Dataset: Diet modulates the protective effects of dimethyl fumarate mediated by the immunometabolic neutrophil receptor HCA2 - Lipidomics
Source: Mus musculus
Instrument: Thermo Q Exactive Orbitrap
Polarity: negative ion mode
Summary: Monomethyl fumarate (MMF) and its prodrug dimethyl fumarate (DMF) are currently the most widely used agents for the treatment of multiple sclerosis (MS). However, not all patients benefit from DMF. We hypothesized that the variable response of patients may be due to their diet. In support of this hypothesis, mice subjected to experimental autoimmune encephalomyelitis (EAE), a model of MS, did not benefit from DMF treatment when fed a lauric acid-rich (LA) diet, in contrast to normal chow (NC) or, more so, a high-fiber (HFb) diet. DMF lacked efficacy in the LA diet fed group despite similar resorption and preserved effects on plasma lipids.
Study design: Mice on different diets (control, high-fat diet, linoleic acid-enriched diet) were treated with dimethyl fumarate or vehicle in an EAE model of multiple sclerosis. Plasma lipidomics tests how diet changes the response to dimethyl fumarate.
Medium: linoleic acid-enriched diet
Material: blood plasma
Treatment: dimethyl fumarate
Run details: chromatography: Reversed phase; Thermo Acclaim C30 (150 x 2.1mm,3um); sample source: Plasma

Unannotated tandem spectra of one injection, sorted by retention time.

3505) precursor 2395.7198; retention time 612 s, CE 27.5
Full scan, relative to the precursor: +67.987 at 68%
STRONG at m/z 255.233	305.249	768.556.
MEDIUM at m/z 306.253	313.671	325.809	434.137	480.306	769.561	1351.768.

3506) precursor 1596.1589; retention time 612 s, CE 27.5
STRONG at m/z 255.234	303.233	305.248	704.412	752.567	753.561	768.558	769.561	964.016	1078.991.

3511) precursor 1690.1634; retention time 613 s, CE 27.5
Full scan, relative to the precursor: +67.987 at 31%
STRONG at m/z 207.980	226.858	287.940	305.247	396.634	438.299	630.425	679.460	769.900	1077.817.

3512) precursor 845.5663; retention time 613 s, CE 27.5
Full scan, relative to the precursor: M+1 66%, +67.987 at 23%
STRONG at m/z 61.988	91.975.
MEDIUM at m/z 81.911	129.086	136.935	173.942	305.249	694.003.

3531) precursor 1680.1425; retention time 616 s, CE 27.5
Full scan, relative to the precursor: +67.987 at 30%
STRONG at m/z 194.795	250.965	305.248	315.361	360.896	536.460	644.661	733.168	744.248	987.763.

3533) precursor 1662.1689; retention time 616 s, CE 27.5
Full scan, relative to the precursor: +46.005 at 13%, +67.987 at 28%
STRONG at m/z 255.234	283.268	305.249	327.233	768.555	818.568.
MEDIUM at m/z 224.071	283.242	480.311	508.341.

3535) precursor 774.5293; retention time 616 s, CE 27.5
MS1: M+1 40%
STRONG at m/z 255.233	281.249.
MEDIUM at m/z 91.977	281.278.
WEAK at m/z 70.891	433.879	468.814	610.865.

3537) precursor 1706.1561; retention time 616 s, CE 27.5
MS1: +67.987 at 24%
STRONG at m/z 195.799	244.843	305.246	307.653	413.209	508.938	534.694	617.264	648.464.

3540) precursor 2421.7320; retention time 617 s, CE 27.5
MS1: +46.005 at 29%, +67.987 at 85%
STRONG at m/z 305.248	416.323	1046.916	1327.438	1687.214.
MEDIUM at m/z 255.232	281.247	303.792	423.845	531.473.

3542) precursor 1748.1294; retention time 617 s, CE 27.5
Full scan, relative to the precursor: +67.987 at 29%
STRONG at m/z 150.132	235.059	647.291	1259.477.

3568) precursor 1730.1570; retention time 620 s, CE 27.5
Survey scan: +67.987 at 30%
STRONG at m/z 165.040	176.290	305.249	343.779	355.303	424.666	488.670	558.018	822.282	867.539.

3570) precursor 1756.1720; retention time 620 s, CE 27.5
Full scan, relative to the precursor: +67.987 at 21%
STRONG at m/z 123.111	128.593	134.717	137.676	158.362	363.510	423.756	451.486	1089.103	1566.240.

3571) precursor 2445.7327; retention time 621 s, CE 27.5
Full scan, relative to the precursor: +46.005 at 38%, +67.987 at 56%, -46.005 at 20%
STRONG at m/z 198.814	224.151	255.234	283.264	305.248	327.234	602.944	718.525	1221.759.

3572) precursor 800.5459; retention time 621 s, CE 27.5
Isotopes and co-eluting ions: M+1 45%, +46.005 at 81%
STRONG at m/z 91.978	281.248.
MEDIUM at m/z 69.055	91.972	190.088	260.913	531.625.

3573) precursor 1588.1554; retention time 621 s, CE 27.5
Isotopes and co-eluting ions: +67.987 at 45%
STRONG at m/z 255.233	256.237	281.249	305.249	306.251	718.546	794.572	1170.037.
MEDIUM at m/z 444.509	501.857.

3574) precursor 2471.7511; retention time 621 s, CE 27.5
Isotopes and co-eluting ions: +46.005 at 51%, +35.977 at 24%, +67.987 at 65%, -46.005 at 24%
STRONG at m/z 178.613	262.676	305.249	327.231	444.999	452.493	560.566	2219.688.

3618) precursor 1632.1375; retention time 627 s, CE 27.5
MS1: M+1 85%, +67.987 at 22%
STRONG at m/z 112.987	255.233	281.250.
MEDIUM at m/z 222.733	223.196	372.606	744.543	890.936	1215.726	1492.420.

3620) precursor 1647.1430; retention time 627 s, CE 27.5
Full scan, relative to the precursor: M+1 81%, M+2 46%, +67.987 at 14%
STRONG at m/z 241.013	283.264	305.249	887.566.
MEDIUM at m/z 149.447	419.258	619.550	864.363	1034.358	1245.860.

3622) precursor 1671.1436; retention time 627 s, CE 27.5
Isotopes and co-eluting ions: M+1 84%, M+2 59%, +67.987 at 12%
STRONG at m/z 241.011	283.266	484.517	911.558.
MEDIUM at m/z 161.625	165.793	236.381	284.439	284.917	310.211.

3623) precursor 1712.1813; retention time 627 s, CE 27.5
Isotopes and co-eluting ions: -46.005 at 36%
STRONG at m/z 221.462	286.749	318.017	327.230	327.417	595.358	616.435	711.117	922.436	1122.977.

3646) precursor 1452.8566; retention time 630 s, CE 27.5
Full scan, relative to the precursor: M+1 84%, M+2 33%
STRONG at m/z 158.047	306.083	1145.764	1452.851.
MEDIUM at m/z 101.025	116.037	186.041	218.067	262.093	942.685.

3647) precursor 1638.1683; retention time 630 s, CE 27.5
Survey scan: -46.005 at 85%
STRONG at m/z 255.234	281.249	283.268	327.233	744.556.
MEDIUM at m/z 282.253	328.237	745.562	818.570	819.582.

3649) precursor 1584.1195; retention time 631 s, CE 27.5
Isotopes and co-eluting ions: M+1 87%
STRONG at m/z 283.264	303.233	824.551.
MEDIUM at m/z 161.375	210.847	241.058	259.243	335.797	517.382	680.168.

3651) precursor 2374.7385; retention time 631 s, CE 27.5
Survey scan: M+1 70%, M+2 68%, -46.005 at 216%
STRONG at m/z 255.232	281.249	303.234	305.249	744.557	915.535	1132.233	1551.774.
MEDIUM at m/z 780.824	794.569.

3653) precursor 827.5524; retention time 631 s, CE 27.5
STRONG at m/z 91.975	303.233	304.236.
MEDIUM at m/z 57.929	87.986	140.879	305.239	434.107	620.041	807.296.

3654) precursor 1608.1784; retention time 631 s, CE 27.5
STRONG at m/z 111.541	112.209	140.693	205.594	277.501	281.250	335.503	385.146	595.928.

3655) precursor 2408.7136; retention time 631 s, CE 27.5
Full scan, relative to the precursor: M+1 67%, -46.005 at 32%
STRONG at m/z 283.264	305.249	419.259	887.559	888.579	988.772	1221.538	2329.835.
MEDIUM at m/z 1132.104	1232.134.

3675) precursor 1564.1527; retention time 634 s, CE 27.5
STRONG at m/z 255.233	281.249	744.556.
MEDIUM at m/z 480.310.

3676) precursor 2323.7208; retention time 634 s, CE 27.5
STRONG at m/z 255.233	281.249	744.556.
MEDIUM at m/z 282.252	480.310	745.561.
WEAK at m/z 256.237.

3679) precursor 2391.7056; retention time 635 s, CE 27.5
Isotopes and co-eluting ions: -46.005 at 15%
STRONG at m/z 255.233	281.249	744.558.
MEDIUM at m/z 183.028	194.867	675.866	1231.777	1652.409.

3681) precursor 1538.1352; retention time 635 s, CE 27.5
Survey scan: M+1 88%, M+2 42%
STRONG at m/z 255.233	281.249	744.561.
MEDIUM at m/z 119.566	227.203	310.716	718.542	870.429.

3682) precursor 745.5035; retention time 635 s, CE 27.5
STRONG at m/z 255.233	256.237	281.249	282.252.
WEAK at m/z 168.044	224.070	480.311	481.313.

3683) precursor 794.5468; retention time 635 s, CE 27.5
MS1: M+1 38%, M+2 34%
STRONG at m/z 255.233	281.249.
MEDIUM at m/z 91.975	303.232	305.249	744.555.
WEAK at m/z 168.045	283.264	480.306	567.074.

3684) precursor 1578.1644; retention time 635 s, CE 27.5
STRONG at m/z 255.233	281.249	744.553.
MEDIUM at m/z 406.907	480.308	548.335	580.210	885.832	1091.602.
WEAK at m/z 263.158.

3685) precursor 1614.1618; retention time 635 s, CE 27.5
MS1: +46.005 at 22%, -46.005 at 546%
STRONG at m/z 255.233	281.249	305.249	794.570.
MEDIUM at m/z 283.266	303.232	309.462	545.213	744.559	1055.771.

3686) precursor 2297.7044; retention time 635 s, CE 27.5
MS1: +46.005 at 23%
STRONG at m/z 255.233	281.249	325.545	536.820	744.557.
MEDIUM at m/z 194.367	304.179	318.852	329.700	373.618.

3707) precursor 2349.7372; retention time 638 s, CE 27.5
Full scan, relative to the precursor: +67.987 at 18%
STRONG at m/z 281.249	744.556.
MEDIUM at m/z 255.234	282.252	770.573.
WEAK at m/z 480.308	506.325	745.559	771.575.

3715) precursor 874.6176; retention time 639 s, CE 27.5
STRONG at m/z 89.025	112.987	281.249.
MEDIUM at m/z 91.975	175.827	734.451.

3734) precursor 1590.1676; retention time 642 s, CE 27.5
STRONG at m/z 281.249.
MEDIUM at m/z 255.233	744.556	770.571.
WEAK at m/z 480.310	506.326.

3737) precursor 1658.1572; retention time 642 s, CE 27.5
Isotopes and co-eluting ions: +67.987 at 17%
STRONG at m/z 135.908	261.282	281.249	305.732	337.500	615.816	732.124	857.353	1070.952.

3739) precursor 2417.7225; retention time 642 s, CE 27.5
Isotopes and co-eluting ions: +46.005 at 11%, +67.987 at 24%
STRONG at m/z 192.773	226.222	264.616	281.249	461.439	767.759	1104.786	1419.506	1719.711.

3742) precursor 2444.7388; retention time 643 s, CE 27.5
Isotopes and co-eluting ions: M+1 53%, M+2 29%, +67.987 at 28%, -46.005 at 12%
STRONG at m/z 274.372	281.249	306.272	511.356	1339.199	1619.356.

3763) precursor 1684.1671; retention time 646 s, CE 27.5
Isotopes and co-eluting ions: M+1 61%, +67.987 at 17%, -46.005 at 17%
STRONG at m/z 170.039	171.473	281.247	395.218	463.431	814.146	1257.048.

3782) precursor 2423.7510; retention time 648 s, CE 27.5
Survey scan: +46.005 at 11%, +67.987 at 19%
STRONG at m/z 281.249	283.264	303.233	744.555	794.573.
MEDIUM at m/z 255.234	303.267	304.239	508.343	795.573.

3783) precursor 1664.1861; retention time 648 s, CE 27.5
STRONG at m/z 283.264	303.233	304.237	794.571	795.575.
MEDIUM at m/z 259.244	284.268	508.340.
WEAK at m/z 168.044	509.345.

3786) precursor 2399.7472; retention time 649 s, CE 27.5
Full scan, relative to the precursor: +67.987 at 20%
STRONG at m/z 281.249	283.264	303.233	770.560.
MEDIUM at m/z 255.235	744.558	794.580	1639.759	2030.240	2158.648.

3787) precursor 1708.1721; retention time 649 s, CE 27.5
STRONG at m/z 186.944	202.281	222.122	285.643	688.315	727.473	1045.310	1066.353	1236.497	1376.372.

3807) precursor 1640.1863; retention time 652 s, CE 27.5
STRONG at m/z 281.249	282.252	283.264	303.233	304.237	307.264	770.570.
MEDIUM at m/z 771.573	794.570	795.569.

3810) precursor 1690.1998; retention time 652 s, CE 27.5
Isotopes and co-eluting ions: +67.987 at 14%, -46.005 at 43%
STRONG at m/z 303.233	304.237.
MEDIUM at m/z 130.644	170.423	295.165	309.281	353.957	1403.412	1474.464.

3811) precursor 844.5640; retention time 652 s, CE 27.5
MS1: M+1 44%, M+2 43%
STRONG at m/z 281.249	283.265	303.233.
MEDIUM at m/z 91.972	91.978	255.233	279.233	307.265	508.342	770.581.

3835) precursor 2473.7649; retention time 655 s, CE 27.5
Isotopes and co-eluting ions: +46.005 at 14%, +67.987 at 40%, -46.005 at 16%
STRONG at m/z 283.264	303.233	794.573.
MEDIUM at m/z 259.243	304.237	508.342	795.577.
WEAK at m/z 1004.479	1688.103	2346.417.

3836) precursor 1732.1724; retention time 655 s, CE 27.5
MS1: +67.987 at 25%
STRONG at m/z 283.265	303.234	450.637	495.477	794.576.
MEDIUM at m/z 228.467	242.227	294.101	376.753	518.087.

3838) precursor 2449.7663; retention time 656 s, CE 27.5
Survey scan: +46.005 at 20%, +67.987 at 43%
STRONG at m/z 281.248	283.266	303.234	307.266	794.573.
MEDIUM at m/z 255.233	488.815	603.046	770.572	795.582.

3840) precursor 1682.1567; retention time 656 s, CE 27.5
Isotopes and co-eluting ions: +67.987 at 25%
STRONG at m/z 146.718	168.567	168.669	227.721	251.909	428.612	481.875	962.751	1161.413	1170.018.

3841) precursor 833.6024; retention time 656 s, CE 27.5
STRONG at m/z 91.971	91.977	281.248	282.251	283.247	307.264	308.268	309.272	327.233	328.237.

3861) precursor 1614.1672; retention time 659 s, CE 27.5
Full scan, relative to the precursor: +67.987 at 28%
STRONG at m/z 255.233	281.249	283.265	303.234	744.557	794.578.
MEDIUM at m/z 306.174	316.986	703.689.
WEAK at m/z 136.708.

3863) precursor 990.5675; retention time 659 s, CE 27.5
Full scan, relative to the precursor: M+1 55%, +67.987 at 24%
STRONG at m/z 91.972	91.979	112.987.
MEDIUM at m/z 276.224	459.939	462.063.
WEAK at m/z 102.943.

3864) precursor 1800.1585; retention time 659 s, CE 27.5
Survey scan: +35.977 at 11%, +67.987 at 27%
STRONG at m/z 142.625	180.974	230.323	304.549	888.574.

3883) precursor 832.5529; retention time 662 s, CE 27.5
STRONG at m/z 279.233	280.237	281.239	283.265	284.268.
MEDIUM at m/z 168.044	285.271	772.577.
WEAK at m/z 282.253	509.343.

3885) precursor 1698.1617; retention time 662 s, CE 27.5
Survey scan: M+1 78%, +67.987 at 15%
STRONG at m/z 241.012	283.263	305.250	887.566	888.571.
MEDIUM at m/z 152.997	419.259	523.904	581.303	582.312.

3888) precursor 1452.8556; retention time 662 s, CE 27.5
STRONG at m/z 161.890	185.092	249.139	254.053	306.083	781.601	1158.019	1452.846.

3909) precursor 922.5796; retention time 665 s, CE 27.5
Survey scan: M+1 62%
STRONG at m/z 91.977	112.987.
MEDIUM at m/z 183.066	237.857	311.284	391.322	522.223	733.805	759.619	822.703.

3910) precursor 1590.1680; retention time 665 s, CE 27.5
STRONG at m/z 255.233	279.233	280.238	281.249	283.264	744.558	770.575	771.580.
MEDIUM at m/z 282.252	755.792.

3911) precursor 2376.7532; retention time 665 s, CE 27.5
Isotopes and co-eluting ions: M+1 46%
STRONG at m/z 255.232	279.233	281.248	283.265	744.560	770.571.
MEDIUM at m/z 168.247	197.073	297.618.

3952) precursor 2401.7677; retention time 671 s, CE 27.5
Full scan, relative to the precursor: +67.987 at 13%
STRONG at m/z 279.233	283.264	770.571.
MEDIUM at m/z 280.237	508.341	771.576.
WEAK at m/z 284.268.

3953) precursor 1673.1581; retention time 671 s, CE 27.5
STRONG at m/z 305.249	887.566.
MEDIUM at m/z 241.012	283.265	297.037	419.258	581.310	599.321	887.390.
WEAK at m/z 152.996.

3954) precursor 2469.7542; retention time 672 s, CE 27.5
STRONG at m/z 279.233	283.264	770.565.
MEDIUM at m/z 280.237	287.986	771.582	1027.219	1375.664	1533.242	2154.914.

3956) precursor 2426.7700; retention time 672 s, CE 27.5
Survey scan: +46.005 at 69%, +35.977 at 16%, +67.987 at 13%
STRONG at m/z 279.233	283.265	303.233	770.575.
MEDIUM at m/z 344.474	469.217	794.573	922.216	1377.053	1852.530.

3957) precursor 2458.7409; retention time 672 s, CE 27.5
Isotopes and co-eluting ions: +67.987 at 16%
STRONG at m/z 283.265	305.249	887.567	888.576.
MEDIUM at m/z 241.013	419.258	509.554	581.311	687.695	1591.300.

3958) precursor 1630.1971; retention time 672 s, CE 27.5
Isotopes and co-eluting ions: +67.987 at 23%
STRONG at m/z 279.233	283.264	770.572.
MEDIUM at m/z 347.011	1157.118	1300.852.

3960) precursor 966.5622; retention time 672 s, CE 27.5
STRONG at m/z 91.975	112.987.
MEDIUM at m/z 125.049	389.658	586.751	639.255	875.788	942.102	956.931.

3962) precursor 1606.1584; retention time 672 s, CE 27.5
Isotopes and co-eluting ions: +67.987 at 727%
STRONG at m/z 279.233	280.238	283.265	480.762	770.573	1499.988.
MEDIUM at m/z 305.611	308.236	350.656	443.845.

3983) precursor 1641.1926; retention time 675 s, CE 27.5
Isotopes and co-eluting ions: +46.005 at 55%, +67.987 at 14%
STRONG at m/z 279.233	283.265	303.233	770.574.
MEDIUM at m/z 280.237	281.247	284.269	304.236	307.265	796.586.

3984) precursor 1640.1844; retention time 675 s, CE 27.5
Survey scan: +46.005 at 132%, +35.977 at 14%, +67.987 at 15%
STRONG at m/z 279.233	283.265	303.233	770.579	794.569.
MEDIUM at m/z 251.091	508.341	728.867	1205.191	1234.430.

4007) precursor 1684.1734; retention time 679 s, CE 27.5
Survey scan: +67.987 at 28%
STRONG at m/z 279.233	280.237	283.264	770.576	1115.099	1570.856.
MEDIUM at m/z 202.149	264.836	625.681	771.574.

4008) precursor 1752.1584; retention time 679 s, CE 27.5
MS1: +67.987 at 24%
STRONG at m/z 227.177	279.233	1212.768	1632.468.

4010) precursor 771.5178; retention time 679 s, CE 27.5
STRONG at m/z 279.233	280.237	283.265	284.268.
MEDIUM at m/z 168.044.
WEAK at m/z 224.071	509.345.

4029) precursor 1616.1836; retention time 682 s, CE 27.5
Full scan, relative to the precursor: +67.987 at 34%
STRONG at m/z 279.233	283.264	770.572.
MEDIUM at m/z 508.343.
WEAK at m/z 281.248.

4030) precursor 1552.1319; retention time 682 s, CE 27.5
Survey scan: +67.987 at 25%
STRONG at m/z 283.264	303.233.
MEDIUM at m/z 259.244	480.312	766.536.
WEAK at m/z 140.013	196.039	283.294	387.065	541.011.

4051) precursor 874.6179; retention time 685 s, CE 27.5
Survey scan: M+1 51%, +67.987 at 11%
STRONG at m/z 89.025	91.977	279.233.
MEDIUM at m/z 78.991	143.152	250.136	288.946	448.198	469.767	508.762.

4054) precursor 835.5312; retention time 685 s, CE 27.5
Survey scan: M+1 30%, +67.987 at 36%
STRONG at m/z 91.973	91.979	283.266	284.268	303.233	304.236.
MEDIUM at m/z 116.993	157.859	465.185	505.786.

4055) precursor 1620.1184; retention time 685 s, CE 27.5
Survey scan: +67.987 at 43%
STRONG at m/z 283.264	303.233	767.540.
MEDIUM at m/z 279.235	284.268	304.237	524.807	682.195	766.541	1490.141.

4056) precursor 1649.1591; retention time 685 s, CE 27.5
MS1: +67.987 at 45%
STRONG at m/z 283.265	863.569.
MEDIUM at m/z 147.987	241.013	281.247	335.977	419.255	581.310	841.279	1353.416.

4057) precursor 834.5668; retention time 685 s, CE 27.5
STRONG at m/z 283.266	303.233.
MEDIUM at m/z 91.975	259.244	280.237	281.240	327.234	480.312.
WEAK at m/z 279.234	283.294.

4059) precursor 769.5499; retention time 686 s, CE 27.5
STRONG at m/z 91.973	283.263	284.268	285.271	303.234	304.237	305.240.
MEDIUM at m/z 69.015	275.812	363.285.

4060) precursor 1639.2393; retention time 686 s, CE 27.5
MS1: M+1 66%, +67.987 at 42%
STRONG at m/z 793.624.
MEDIUM at m/z 168.043	279.232	293.169	304.962	328.200	394.242	425.070	461.778	1495.638.

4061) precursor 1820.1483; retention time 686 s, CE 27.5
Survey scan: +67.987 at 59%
STRONG at m/z 180.974	209.653	243.626	283.137	511.715	602.659	684.291	826.836	930.942	1091.573.

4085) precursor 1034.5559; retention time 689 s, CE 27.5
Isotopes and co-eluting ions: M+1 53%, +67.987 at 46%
STRONG at m/z 112.987.
MEDIUM at m/z 91.971	91.978.
WEAK at m/z 86.063	180.974.

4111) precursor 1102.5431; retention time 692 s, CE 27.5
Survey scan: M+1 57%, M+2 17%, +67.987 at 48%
STRONG at m/z 91.976	112.987.
MEDIUM at m/z 76.878	180.974	248.959	503.283	924.033	1004.998	1019.324.

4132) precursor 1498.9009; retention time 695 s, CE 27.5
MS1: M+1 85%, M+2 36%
STRONG at m/z 306.083	1191.799	1498.902.
MEDIUM at m/z 158.047	204.860	528.819	719.972	900.166	912.758	923.921.

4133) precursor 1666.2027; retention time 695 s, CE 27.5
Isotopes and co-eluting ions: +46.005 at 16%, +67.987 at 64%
STRONG at m/z 279.233	283.264	329.249	770.565.
MEDIUM at m/z 330.253	508.332	771.577	958.635	1015.043	1022.825.

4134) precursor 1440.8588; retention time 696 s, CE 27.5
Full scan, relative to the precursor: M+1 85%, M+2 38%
STRONG at m/z 306.083	1133.754	1440.853.
MEDIUM at m/z 101.025	266.035	323.056	356.296	383.288	614.407	1399.304.

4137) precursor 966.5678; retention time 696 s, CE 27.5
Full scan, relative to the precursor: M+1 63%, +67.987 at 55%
STRONG at m/z 112.987.
MEDIUM at m/z 91.972	91.978	99.107	134.135	507.589.

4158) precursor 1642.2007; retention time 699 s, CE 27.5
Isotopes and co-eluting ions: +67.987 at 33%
STRONG at m/z 279.233	283.264	305.249	508.337	770.570	796.587.
MEDIUM at m/z 346.561	562.921	1111.371	1625.879.

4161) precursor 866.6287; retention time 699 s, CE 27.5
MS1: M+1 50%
STRONG at m/z 331.265.
MEDIUM at m/z 91.973	91.979	492.349	806.609.
WEAK at m/z 131.124	179.801	280.734	514.007	676.830.

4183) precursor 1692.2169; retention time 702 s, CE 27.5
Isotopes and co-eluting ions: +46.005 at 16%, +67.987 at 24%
STRONG at m/z 283.264	305.249	306.252	329.249	796.589.
MEDIUM at m/z 284.268	285.260	330.252	508.343	820.586.

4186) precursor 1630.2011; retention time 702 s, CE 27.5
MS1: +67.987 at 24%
STRONG at m/z 281.249	283.264	305.249	796.588.
MEDIUM at m/z 267.232	269.250	282.253	305.217	306.251	797.594.

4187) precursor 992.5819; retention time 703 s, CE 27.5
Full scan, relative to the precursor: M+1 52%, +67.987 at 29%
STRONG at m/z 91.974	112.987.
MEDIUM at m/z 91.980	147.901	171.053	571.728	692.700	722.821	743.904.

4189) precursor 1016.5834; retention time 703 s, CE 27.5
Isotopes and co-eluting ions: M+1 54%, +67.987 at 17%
STRONG at m/z 91.976	112.987.
MEDIUM at m/z 153.113	209.755	229.260	726.578.

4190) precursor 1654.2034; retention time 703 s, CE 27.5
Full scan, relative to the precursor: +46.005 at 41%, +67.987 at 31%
STRONG at m/z 281.249	283.265	329.248	351.478	436.546	445.810	607.571	808.302	884.389	1316.733.
